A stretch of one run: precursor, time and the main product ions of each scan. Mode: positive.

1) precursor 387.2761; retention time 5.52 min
Mz 387.271 | I 1.00
Mz 341.129 | I 0.24
Mz 359.137 | I 0.15
Mz 342.135 | I 0.10
Mz 305.109 | I 0.09
Mz 323.125 | I 0.08
Mz 191.134 | I 0.07
Mz 203.100 | I 0.07
Mz 155.070 | I 0.06
Mz 292.201 | I 0.06

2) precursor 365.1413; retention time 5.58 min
Mz 365.136 | I 1.00
Mz 363.157 | I 0.27
Mz 199.167 | I 0.05
Mz 243.102 | I 0.04
Mz 125.063 | I 0.03
Mz 107.086 | I 0.03
Mz 250.083 | I 0.03
Mz 324.075 | I 0.03
Mz 324.215 | I 0.03
Mz 232.228 | I 0.03

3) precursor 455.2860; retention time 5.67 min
Mz 455.283 | I 1.00
Mz 266.111 | I 0.22
Mz 341.138 | I 0.09
Mz 441.771 | I 0.08
Mz 251.040 | I 0.08
Mz 338.130 | I 0.08
Mz 282.181 | I 0.08
Mz 306.946 | I 0.08
Mz 349.896 | I 0.08
Mz 355.051 | I 0.08

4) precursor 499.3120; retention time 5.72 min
Mz 499.310 | I 1.00
Mz 252.130 | I 0.18
Mz 497.331 | I 0.13
Mz 295.200 | I 0.09
Mz 213.100 | I 0.08
Mz 475.340 | I 0.08
Mz 107.964 | I 0.07
Mz 153.014 | I 0.07
Mz 183.176 | I 0.07
Mz 191.060 | I 0.07

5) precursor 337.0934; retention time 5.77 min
Mz 335.216 | I 1.00
Mz 322.263 | I 0.60
Mz 163.986 | I 0.55
Mz 235.002 | I 0.52
Mz 328.154 | I 0.48
Mz 221.120 | I 0.45

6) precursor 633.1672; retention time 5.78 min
Mz 307.095 | I 1.00
Mz 349.061 | I 0.48
Mz 308.096 | I 0.38
Mz 350.063 | I 0.22
Mz 630.939 | I 0.20
Mz 365.139 | I 0.13
Mz 227.200 | I 0.13
Mz 631.436 | I 0.11
Mz 309.102 | I 0.09
Mz 366.135 | I 0.08

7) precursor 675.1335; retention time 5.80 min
Mz 349.060 | I 1.00
Mz 350.061 | I 0.19
Mz 365.132 | I 0.13
Mz 227.200 | I 0.11
Mz 669.896 | I 0.09
Mz 351.065 | I 0.08
Mz 327.079 | I 0.08
Mz 337.101 | I 0.08
Mz 666.927 | I 0.07
Mz 672.506 | I 0.05

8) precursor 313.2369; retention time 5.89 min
Mz 313.233 | I 1.00
Mz 106.086 | I 0.18
Mz 149.060 | I 0.17
Mz 105.031 | I 0.09
Mz 255.235 | I 0.08
Mz 253.173 | I 0.08
Mz 229.051 | I 0.07
Mz 311.157 | I 0.07
Mz 119.091 | I 0.07
Mz 204.178 | I 0.07

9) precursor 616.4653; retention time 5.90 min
Mz 616.462 | I 1.00
Mz 599.435 | I 0.37
Mz 600.436 | I 0.10
Mz 185.186 | I 0.09
Mz 229.215 | I 0.08
Mz 177.111 | I 0.07
Mz 221.134 | I 0.06
Mz 353.211 | I 0.06
Mz 273.248 | I 0.05
Mz 459.278 | I 0.05

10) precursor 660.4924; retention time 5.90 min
Mz 660.487 | I 1.00
Mz 643.462 | I 0.26
Mz 644.463 | I 0.14
Mz 365.136 | I 0.08
Mz 229.214 | I 0.07
Mz 645.474 | I 0.06
Mz 133.084 | I 0.06
Mz 265.163 | I 0.05
Mz 221.139 | I 0.05
Mz 309.189 | I 0.04

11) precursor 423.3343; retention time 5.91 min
Mz 322.310 | I 1.00
Mz 323.312 | I 0.28
Mz 283.174 | I 0.23
Mz 229.217 | I 0.14
Mz 133.085 | I 0.12
Mz 177.110 | I 0.11
Mz 273.248 | I 0.09
Mz 144.081 | I 0.08
Mz 145.102 | I 0.08
Mz 221.137 | I 0.08

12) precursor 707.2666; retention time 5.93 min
Mz 365.136 | I 1.00
Mz 366.138 | I 0.28
Mz 704.528 | I 0.22
Mz 705.506 | I 0.15
Mz 127.110 | I 0.08
Mz 367.140 | I 0.08
Mz 358.370 | I 0.08
Mz 169.085 | I 0.07
Mz 501.089 | I 0.07
Mz 443.251 | I 0.07

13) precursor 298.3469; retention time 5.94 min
Mz 298.345 | I 1.00
Mz 257.244 | I 0.14
Mz 149.129 | I 0.06
Mz 139.071 | I 0.06
Mz 194.153 | I 0.06
Mz 296.150 | I 0.06
Mz 95.083 | I 0.06
Mz 128.139 | I 0.06
Mz 169.081 | I 0.06
Mz 252.276 | I 0.06

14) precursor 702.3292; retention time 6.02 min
Mz 365.136 | I 1.00
Mz 163.075 | I 0.30
Mz 343.155 | I 0.17
Mz 105.034 | I 0.11
Mz 164.078 | I 0.05
Mz 344.157 | I 0.05
Mz 361.236 | I 0.03
Mz 360.180 | I 0.03
Mz 366.141 | I 0.02
Mz 106.037 | I 0.02

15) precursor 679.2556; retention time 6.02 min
Mz 365.136 | I 1.00
Mz 337.105 | I 0.51
Mz 366.142 | I 0.29
Mz 338.103 | I 0.23
Mz 337.209 | I 0.16
Mz 319.193 | I 0.14
Mz 437.211 | I 0.11
Mz 215.043 | I 0.10
Mz 348.102 | I 0.10
Mz 270.103 | I 0.09

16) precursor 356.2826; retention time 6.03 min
Mz 163.075 | I 1.00
Mz 105.033 | I 0.47
Mz 227.128 | I 0.19
Mz 165.089 | I 0.10
Mz 228.132 | I 0.10
Mz 228.162 | I 0.06
Mz 99.078 | I 0.05
Mz 354.128 | I 0.05
Mz 121.067 | I 0.04
Mz 105.067 | I 0.04

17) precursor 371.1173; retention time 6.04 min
Mz 163.075 | I 1.00
Mz 105.034 | I 0.86
Mz 371.112 | I 0.69
Mz 368.145 | I 0.19
Mz 309.095 | I 0.15
Mz 210.984 | I 0.13
Mz 264.993 | I 0.13
Mz 253.013 | I 0.11
Mz 293.036 | I 0.09
Mz 169.000 | I 0.09

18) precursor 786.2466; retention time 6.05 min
Mz 444.096 | I 1.00
Mz 462.106 | I 0.78
Mz 105.033 | I 0.35
Mz 463.110 | I 0.21
Mz 786.244 | I 0.19
Mz 445.097 | I 0.19
Mz 160.988 | I 0.13
Mz 365.131 | I 0.13
Mz 448.070 | I 0.12
Mz 782.460 | I 0.10

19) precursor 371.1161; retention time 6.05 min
Mz 105.034 | I 1.00
Mz 163.074 | I 0.95
Mz 371.114 | I 0.58
Mz 164.080 | I 0.39
Mz 369.143 | I 0.24
Mz 368.145 | I 0.18
Mz 309.094 | I 0.13
Mz 311.062 | I 0.13
Mz 237.002 | I 0.11
Mz 166.988 | I 0.10

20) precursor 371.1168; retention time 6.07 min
Mz 163.074 | I 1.00
Mz 371.113 | I 0.71
Mz 105.034 | I 0.52
Mz 309.095 | I 0.14
Mz 164.077 | I 0.14
Mz 106.036 | I 0.13
Mz 221.111 | I 0.11
Mz 369.150 | I 0.11
Mz 353.269 | I 0.10
Mz 315.060 | I 0.10

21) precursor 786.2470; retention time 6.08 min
Mz 444.096 | I 1.00
Mz 462.103 | I 0.45
Mz 463.095 | I 0.21
Mz 445.099 | I 0.19
Mz 105.031 | I 0.17
Mz 340.067 | I 0.15
Mz 399.108 | I 0.13
Mz 99.079 | I 0.12
Mz 160.993 | I 0.12
Mz 200.040 | I 0.12

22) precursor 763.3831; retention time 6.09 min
Mz 421.231 | I 1.00
Mz 365.136 | I 0.17
Mz 422.235 | I 0.12
Mz 366.138 | I 0.09
Mz 146.981 | I 0.06
Mz 437.082 | I 0.06
Mz 321.144 | I 0.05
Mz 761.222 | I 0.05
Mz 435.092 | I 0.04
Mz 400.119 | I 0.03

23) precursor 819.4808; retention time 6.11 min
Mz 421.232 | I 1.00
Mz 422.237 | I 0.25
Mz 321.140 | I 0.13
Mz 146.981 | I 0.06
Mz 365.129 | I 0.06
Mz 221.056 | I 0.05
Mz 423.235 | I 0.05
Mz 465.362 | I 0.04
Mz 281.057 | I 0.04
Mz 287.149 | I 0.04

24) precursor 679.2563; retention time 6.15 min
Mz 365.137 | I 1.00
Mz 337.103 | I 0.54
Mz 366.140 | I 0.23
Mz 338.111 | I 0.23
Mz 188.101 | I 0.08
Mz 295.969 | I 0.08
Mz 659.423 | I 0.07
Mz 319.198 | I 0.07
Mz 676.547 | I 0.07
Mz 127.005 | I 0.06

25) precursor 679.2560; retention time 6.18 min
Mz 365.136 | I 1.00
Mz 366.138 | I 0.31
Mz 337.102 | I 0.11
Mz 243.096 | I 0.05
Mz 227.200 | I 0.05
Mz 177.112 | I 0.04
Mz 239.095 | I 0.04
Mz 259.912 | I 0.04
Mz 677.387 | I 0.04
Mz 336.220 | I 0.04

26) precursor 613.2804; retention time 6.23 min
Mz 335.124 | I 1.00
Mz 337.104 | I 0.57
Mz 301.141 | I 0.28
Mz 336.130 | I 0.14
Mz 255.233 | I 0.09
Mz 338.103 | I 0.09
Mz 302.138 | I 0.07
Mz 405.755 | I 0.07
Mz 133.086 | I 0.06
Mz 182.112 | I 0.06

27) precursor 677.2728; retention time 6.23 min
Mz 365.136 | I 1.00
Mz 366.138 | I 0.64
Mz 674.503 | I 0.41
Mz 337.107 | I 0.24
Mz 133.083 | I 0.16
Mz 335.129 | I 0.13
Mz 284.175 | I 0.12
Mz 360.239 | I 0.12
Mz 675.502 | I 0.12
Mz 332.236 | I 0.10

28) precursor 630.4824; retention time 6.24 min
Mz 630.478 | I 1.00
Mz 613.452 | I 0.41
Mz 243.228 | I 0.18
Mz 283.264 | I 0.12
Mz 337.099 | I 0.10
Mz 221.134 | I 0.08
Mz 477.075 | I 0.08
Mz 107.071 | I 0.07
Mz 196.156 | I 0.07
Mz 211.168 | I 0.07

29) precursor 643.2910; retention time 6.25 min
Mz 365.136 | I 1.00
Mz 366.138 | I 0.29
Mz 367.141 | I 0.19
Mz 640.406 | I 0.10
Mz 151.100 | I 0.09
Mz 255.231 | I 0.09
Mz 289.123 | I 0.09
Mz 581.334 | I 0.09
Mz 232.128 | I 0.08
Mz 337.109 | I 0.08

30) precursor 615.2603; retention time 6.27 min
Mz 337.105 | I 1.00
Mz 227.201 | I 0.43
Mz 338.107 | I 0.20
Mz 335.123 | I 0.12
Mz 301.138 | I 0.10
Mz 339.115 | I 0.10
Mz 133.087 | I 0.09
Mz 255.229 | I 0.09
Mz 437.210 | I 0.08
Mz 609.818 | I 0.07

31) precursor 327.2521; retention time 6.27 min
Mz 327.250 | I 1.00
Mz 161.096 | I 0.16
Mz 135.046 | I 0.11
Mz 254.117 | I 0.07
Mz 239.126 | I 0.07
Mz 149.020 | I 0.06
Mz 223.097 | I 0.06
Mz 229.006 | I 0.06
Mz 117.062 | I 0.06
Mz 271.238 | I 0.06

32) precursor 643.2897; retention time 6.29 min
Mz 365.134 | I 1.00
Mz 367.106 | I 0.16
Mz 366.137 | I 0.16
Mz 367.135 | I 0.14
Mz 227.202 | I 0.13
Mz 383.206 | I 0.07
Mz 301.141 | I 0.07
Mz 363.276 | I 0.06
Mz 107.084 | I 0.06
Mz 373.015 | I 0.06

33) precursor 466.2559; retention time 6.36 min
Mz 385.290 | I 1.00
Mz 386.295 | I 0.18
Mz 464.296 | I 0.16
Mz 463.307 | I 0.10
Mz 451.361 | I 0.06
Mz 287.173 | I 0.04
Mz 457.870 | I 0.04
Mz 173.149 | I 0.04
Mz 385.465 | I 0.04
Mz 168.111 | I 0.04

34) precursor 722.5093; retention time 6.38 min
Mz 722.503 | I 1.00
Mz 705.480 | I 0.25
Mz 706.468 | I 0.15
Mz 133.084 | I 0.12
Mz 247.210 | I 0.12
Mz 641.349 | I 0.10
Mz 366.134 | I 0.09
Mz 255.233 | I 0.09
Mz 283.265 | I 0.08
Mz 715.970 | I 0.08

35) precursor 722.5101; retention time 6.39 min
Mz 722.503 | I 1.00
Mz 705.477 | I 0.10
Mz 283.262 | I 0.08
Mz 380.148 | I 0.07
Mz 291.224 | I 0.07
Mz 132.092 | I 0.07
Mz 379.146 | I 0.06
Mz 177.110 | I 0.06
Mz 317.247 | I 0.06
Mz 716.566 | I 0.06

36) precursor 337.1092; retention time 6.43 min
Mz 337.104 | I 1.00
Mz 335.253 | I 0.10
Mz 237.977 | I 0.07
Mz 140.142 | I 0.06
Mz 335.218 | I 0.06
Mz 151.096 | I 0.06
Mz 319.237 | I 0.06
Mz 335.124 | I 0.06
Mz 274.045 | I 0.05
Mz 294.012 | I 0.05

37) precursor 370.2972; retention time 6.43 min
Mz 227.127 | I 1.00
Mz 165.089 | I 0.16
Mz 228.131 | I 0.16
Mz 152.059 | I 0.10
Mz 327.042 | I 0.10
Mz 89.075 | I 0.10
Mz 139.076 | I 0.09
Mz 253.218 | I 0.09
Mz 370.296 | I 0.09
Mz 235.082 | I 0.08

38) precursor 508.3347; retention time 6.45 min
Mz 429.318 | I 1.00
Mz 508.331 | I 0.49
Mz 430.326 | I 0.20
Mz 408.343 | I 0.10
Mz 425.357 | I 0.09
Mz 506.298 | I 0.08
Mz 407.332 | I 0.07
Mz 421.220 | I 0.07
Mz 409.339 | I 0.06
Mz 183.214 | I 0.06

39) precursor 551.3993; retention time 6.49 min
Mz 473.343 | I 1.00
Mz 468.387 | I 0.27
Mz 474.348 | I 0.17
Mz 469.395 | I 0.16
Mz 542.890 | I 0.13
Mz 451.368 | I 0.10
Mz 549.895 | I 0.09
Mz 283.258 | I 0.09
Mz 283.168 | I 0.08
Mz 471.326 | I 0.08

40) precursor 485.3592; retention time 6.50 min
Mz 476.842 | I 1.00
Mz 485.354 | I 0.96
Mz 477.342 | I 0.80
Mz 479.319 | I 0.38
Mz 477.844 | I 0.27
Mz 483.407 | I 0.24
Mz 483.839 | I 0.20
Mz 133.085 | I 0.17
Mz 395.230 | I 0.16
Mz 384.240 | I 0.16

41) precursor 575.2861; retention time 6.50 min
Mz 575.282 | I 1.00
Mz 142.939 | I 0.16
Mz 455.336 | I 0.13
Mz 337.103 | I 0.11
Mz 573.403 | I 0.10
Mz 105.033 | I 0.10
Mz 496.334 | I 0.08
Mz 183.176 | I 0.07
Mz 572.340 | I 0.07
Mz 533.820 | I 0.07

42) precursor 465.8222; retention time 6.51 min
Mz 465.819 | I 1.00
Mz 457.306 | I 0.63
Mz 454.827 | I 0.54
Mz 455.830 | I 0.36
Mz 457.808 | I 0.32
Mz 463.335 | I 0.28
Mz 455.329 | I 0.26
Mz 133.084 | I 0.21
Mz 177.109 | I 0.19
Mz 257.248 | I 0.18

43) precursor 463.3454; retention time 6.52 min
Mz 454.827 | I 1.00
Mz 463.342 | I 0.82
Mz 457.307 | I 0.53
Mz 455.331 | I 0.41
Mz 457.803 | I 0.22
Mz 362.220 | I 0.12
Mz 455.833 | I 0.12
Mz 461.835 | I 0.11
Mz 370.736 | I 0.10
Mz 177.111 | I 0.10

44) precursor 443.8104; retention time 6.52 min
Mz 435.292 | I 1.00
Mz 443.807 | I 0.83
Mz 433.317 | I 0.49
Mz 432.818 | I 0.47
Mz 435.798 | I 0.40
Mz 433.818 | I 0.37
Mz 340.209 | I 0.26
Mz 133.085 | I 0.22
Mz 254.143 | I 0.21
Mz 441.336 | I 0.21

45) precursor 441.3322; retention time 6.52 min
Mz 432.816 | I 1.00
Mz 441.332 | I 0.68
Mz 435.294 | I 0.60
Mz 433.316 | I 0.51
Mz 435.797 | I 0.45
Mz 340.207 | I 0.25
Mz 351.201 | I 0.18
Mz 340.710 | I 0.16
Mz 424.801 | I 0.16
Mz 166.091 | I 0.13

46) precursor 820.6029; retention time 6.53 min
Mz 820.598 | I 1.00
Mz 803.571 | I 0.11
Mz 133.085 | I 0.06
Mz 283.259 | I 0.04
Mz 265.166 | I 0.04
Mz 301.273 | I 0.04
Mz 221.137 | I 0.03
Mz 177.111 | I 0.03
Mz 284.272 | I 0.03
Mz 283.171 | I 0.03

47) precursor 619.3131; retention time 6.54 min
Mz 619.310 | I 1.00
Mz 133.085 | I 0.06
Mz 283.262 | I 0.06
Mz 499.365 | I 0.05
Mz 288.144 | I 0.05
Mz 617.413 | I 0.05
Mz 581.348 | I 0.04
Mz 315.284 | I 0.04
Mz 602.705 | I 0.04
Mz 617.268 | I 0.04

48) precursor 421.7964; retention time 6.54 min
Mz 413.277 | I 1.00
Mz 419.274 | I 0.63
Mz 410.798 | I 0.42
Mz 413.783 | I 0.41
Mz 221.141 | I 0.31
Mz 414.283 | I 0.26
Mz 411.302 | I 0.26
Mz 421.800 | I 0.24
Mz 188.100 | I 0.19
Mz 411.805 | I 0.19

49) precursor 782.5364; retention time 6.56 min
Mz 782.530 | I 1.00
Mz 779.581 | I 0.20
Mz 778.583 | I 0.19
Mz 283.259 | I 0.15
Mz 780.589 | I 0.13
Mz 635.736 | I 0.10
Mz 230.112 | I 0.09
Mz 284.263 | I 0.09
Mz 303.683 | I 0.09
Mz 350.931 | I 0.09

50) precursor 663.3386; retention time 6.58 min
Mz 663.338 | I 1.00
Mz 543.382 | I 0.22
Mz 544.389 | I 0.16
Mz 221.135 | I 0.14
Mz 659.510 | I 0.13
Mz 562.402 | I 0.12
Mz 660.508 | I 0.12
Mz 283.263 | I 0.09
Mz 365.137 | I 0.09
Mz 642.480 | I 0.09

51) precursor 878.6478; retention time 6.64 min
Mz 878.642 | I 1.00
Mz 781.525 | I 0.15
Mz 283.261 | I 0.10
Mz 861.619 | I 0.06
Mz 872.067 | I 0.06
Mz 782.529 | I 0.06
Mz 874.536 | I 0.06
Mz 873.551 | I 0.06
Mz 862.641 | I 0.06
Mz 874.040 | I 0.06

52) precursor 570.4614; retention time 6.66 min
Mz 570.458 | I 1.00
Mz 553.430 | I 0.77
Mz 371.228 | I 0.36
Mz 554.430 | I 0.29
Mz 297.240 | I 0.23
Mz 133.083 | I 0.21
Mz 221.140 | I 0.20
Mz 177.111 | I 0.17
Mz 298.239 | I 0.12
Mz 283.260 | I 0.12

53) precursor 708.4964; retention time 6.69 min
Mz 708.497 | I 1.00
Mz 283.261 | I 0.50
Mz 177.112 | I 0.14
Mz 133.088 | I 0.13
Mz 366.148 | I 0.12
Mz 677.083 | I 0.11
Mz 284.262 | I 0.10
Mz 365.134 | I 0.10
Mz 697.442 | I 0.09
Mz 499.366 | I 0.08

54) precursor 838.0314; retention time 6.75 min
Mz 283.263 | I 1.00
Mz 838.025 | I 0.58
Mz 834.617 | I 0.49
Mz 836.053 | I 0.49
Mz 835.548 | I 0.46
Mz 835.619 | I 0.44
Mz 284.266 | I 0.24
Mz 133.086 | I 0.19
Mz 177.111 | I 0.12
Mz 525.294 | I 0.12

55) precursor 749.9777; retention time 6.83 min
Mz 283.263 | I 1.00
Mz 749.971 | I 0.70
Mz 747.999 | I 0.53
Mz 747.499 | I 0.38
Mz 284.267 | I 0.24
Mz 133.085 | I 0.14
Mz 177.111 | I 0.10
Mz 738.986 | I 0.09
Mz 741.462 | I 0.08
Mz 437.241 | I 0.08

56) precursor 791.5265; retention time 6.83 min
Mz 283.263 | I 1.00
Mz 791.521 | I 0.71
Mz 284.265 | I 0.23
Mz 133.086 | I 0.16
Mz 783.517 | I 0.08
Mz 177.109 | I 0.07
Mz 305.162 | I 0.06
Mz 481.263 | I 0.06
Mz 525.284 | I 0.06
Mz 785.474 | I 0.06

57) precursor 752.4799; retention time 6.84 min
Mz 283.263 | I 1.00
Mz 749.969 | I 0.66
Mz 750.476 | I 0.60
Mz 750.978 | I 0.49
Mz 284.265 | I 0.21
Mz 749.447 | I 0.12
Mz 133.087 | I 0.10
Mz 749.007 | I 0.08
Mz 438.235 | I 0.07
Mz 641.715 | I 0.07

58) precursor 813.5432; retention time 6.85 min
Mz 283.263 | I 1.00
Mz 813.537 | I 0.41
Mz 133.087 | I 0.16
Mz 284.267 | I 0.15
Mz 177.111 | I 0.13
Mz 501.254 | I 0.09
Mz 255.234 | I 0.08
Mz 774.453 | I 0.07
Mz 525.282 | I 0.07
Mz 287.149 | I 0.06

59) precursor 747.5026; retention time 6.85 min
Mz 283.263 | I 1.00
Mz 747.498 | I 0.54
Mz 284.268 | I 0.26
Mz 133.084 | I 0.09
Mz 393.209 | I 0.08
Mz 741.958 | I 0.06
Mz 177.111 | I 0.06
Mz 738.978 | I 0.06
Mz 261.133 | I 0.05
Mz 481.258 | I 0.05

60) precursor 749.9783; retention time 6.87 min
Mz 283.263 | I 1.00
Mz 749.971 | I 0.69
Mz 747.498 | I 0.42
Mz 748.001 | I 0.38
Mz 284.266 | I 0.22
Mz 133.085 | I 0.14
Mz 746.559 | I 0.11
Mz 739.497 | I 0.06
Mz 195.122 | I 0.05
Mz 741.466 | I 0.05

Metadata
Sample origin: Homo sapiens
Instrument: maXis
Preparation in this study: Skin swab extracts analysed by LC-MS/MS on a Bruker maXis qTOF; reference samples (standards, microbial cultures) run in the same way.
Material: skin swab
Data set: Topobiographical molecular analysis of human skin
